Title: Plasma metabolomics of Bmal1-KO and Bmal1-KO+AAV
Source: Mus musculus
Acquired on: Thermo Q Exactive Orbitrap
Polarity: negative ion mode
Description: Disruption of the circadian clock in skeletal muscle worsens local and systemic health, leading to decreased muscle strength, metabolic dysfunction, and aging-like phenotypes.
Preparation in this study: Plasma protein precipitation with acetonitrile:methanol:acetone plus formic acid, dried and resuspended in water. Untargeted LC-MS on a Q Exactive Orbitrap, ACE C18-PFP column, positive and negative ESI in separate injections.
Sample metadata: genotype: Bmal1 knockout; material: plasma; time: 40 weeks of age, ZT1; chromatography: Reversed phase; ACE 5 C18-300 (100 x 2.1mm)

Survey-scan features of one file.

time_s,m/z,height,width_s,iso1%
43,886.320,2.2e5,2,-
43,488.602,2.1e5,3,-
43,490.644,2.1e5,2,-
43,654.488,2.1e5,2,-
43,568.525,2.1e5,3,-
43,348.724,2.1e5,2,-
43,866.349,1.9e5,2,-
43,684.441,1.9e5,2,-
43,548.602,1.8e5,2,-
43,448.614,1.6e5,2,-
43,848.339,1.6e5,1,-
43,696.470,1.6e5,1,-
43,820.422,1.6e5,1,-
43,540.614,1.5e5,2,-
43,892.263,1.4e5,2,-
43,630.478,1.3e5,1,-
43,546.562,1.2e5,1,-
44,318.720,7.7e5,2,-
44,502.625,7.5e5,2,-
44,490.598,6.2e5,3,-
44,374.681,5.9e5,3,-
44,314.725,5.5e5,2,-
44,636.515,5.1e5,2,-
44,652.491,3.5e5,3,-
44,548.556,3.5e5,3,-
44,622.536,3.4e5,2,-
44,320.717,3.2e5,2,-
44,556.635,2.9e5,3,-
44,440.674,2.7e5,3,-
44,862.313,2.6e5,3,-
44,876.289,2.5e5,3,-
44,510.566,2.4e5,2,-
44,614.504,2.4e5,3,-
44,884.321,2.3e5,2,-
44,566.528,2.3e5,2,-
44,508.660,2.1e5,2,-
44,598.573,2.1e5,2,-
44,640.460,1.9e5,1,-
44,752.431,1.8e5,1,-
44,260.761,1.8e5,1,-
44,450.611,1.7e5,2,-
44,876.378,1.6e5,1,-
44,556.591,1.6e5,2,-
44,564.531,1.5e5,2,-
44,390.655,1.5e5,1,-
44,680.491,1.4e5,1,-
44,760.463,1.4e5,1,-
44,624.532,1.3e5,1,-
44,370.733,8.7e5,2,-
44,298.798,8.2e5,3,-
44,428.691,8.0e5,3,-
44,366.739,7.4e5,2,-
44,442.672,5.6e5,4,-
44,504.623,4.8e5,2,-
44,384.714,4.8e5,2,-
44,432.640,4.7e5,3,-
44,628.571,4.7e5,3,-
44,372.730,3.9e5,2,-
44,496.590,3.3e5,2,-
44,632.518,3.2e5,2,-
44,498.632,3.2e5,2,-
44,161.994,3.2e5,2,-
44,254.816,3.1e5,2,-
44,306.740,3.1e5,2,-
44,628.481,3.1e5,2,-
44,662.522,2.5e5,2,-
44,638.512,2.5e5,2,-
44,142.012,2.2e5,2,-
44,642.458,2.0e5,1,-
44,728.512,1.9e5,2,-
44,252.819,7.4e5,2,-
44,494.682,7.2e5,3,-
44,378.765,6.6e5,3,-
44,510.657,4.8e5,3,-
44,438.720,4.4e5,3,-
44,172.023,4.3e5,2,-
44,314.772,4.1e5,2,-
44,380.762,4.0e5,2,-
44,434.726,3.7e5,3,-
44,630.569,3.7e5,2,-
44,322.803,3.4e5,3,-
44,388.794,3.1e5,1,-
44,642.550,2.6e5,2,-
44,114.894,2.1e5,5,-
44,262.848,2.1e5,3,-
44,256.767,1.9e5,2,-
44,872.294,1.8e5,2,-
44,878.375,1.6e5,2,-
44,900.297,1.6e5,2,-
44,902.295,1.6e5,2,-
44,744.488,1.2e5,2,-
44,318.809,8.7e5,3,-
44,250.822,7.2e5,2,-
44,496.679,5.9e5,3,-
44,436.723,5.8e5,3,-
44,176.889,5.3e5,3,-
44,376.767,5.2e5,2,-
44,638.599,3.2e5,1,-
44,562.670,2.9e5,1,-
44,636.602,2.3e5,3,-
